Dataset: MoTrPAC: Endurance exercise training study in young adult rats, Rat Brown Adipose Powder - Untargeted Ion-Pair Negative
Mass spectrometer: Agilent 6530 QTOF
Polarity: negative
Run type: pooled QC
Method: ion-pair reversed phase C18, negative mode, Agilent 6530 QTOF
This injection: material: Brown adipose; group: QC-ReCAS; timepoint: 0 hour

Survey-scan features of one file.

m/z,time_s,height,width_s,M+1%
923.995,870,2.1e3,28,-
947.987,870,1.9e3,13,-
389.294,871,5.9e3,36,-
893.989,871,1.8e3,7,-
528.456,871,1.8e3,7,-
291.187,872,3.2e3,5,-
1104.014,872,3.1e3,10,-
1164.008,872,3.0e3,24,-
1166.657,873,6.5e3,6,-
496.293,873,4.7e3,19,-
1062.986,873,2.0e3,9,-
1173.008,873,2.0e3,13,-
1010.996,873,1.9e3,15,-
1023.005,873,1.7e3,4,-
283.230,874,4.0e3,6,-
581.314,874,3.2e3,5,-
586.312,874,2.5e3,17,-
1146.004,874,2.5e3,10,-
390.297,874,2.3e3,26,-
961.990,874,2.2e3,11,-
283.252,874,2.2e3,15,-
126.984,874,1.9e3,57,-
489.349,875,4.6e3,15,-
1060.004,875,2.8e3,15,-
1076.976,875,2.0e3,8,-
1075.947,876,6.0e3,10,-
1160.913,876,5.1e3,12,-
991.980,876,3.0e3,14,-
1125.995,876,2.9e3,8,-
823.008,876,2.1e3,6,-
1162.989,876,1.9e3,10,-
570.312,877,2.9e3,23,-
497.295,877,2.7e3,5,-
1087.996,877,2.6e3,7,-
631.291,877,2.6e3,6,-
745.446,877,2.5e3,5,-
801.240,877,1.9e3,15,-
1174.989,877,1.9e3,9,-
98.953,877,1.7e3,18,-
279.155,878,7.5e3,5,-
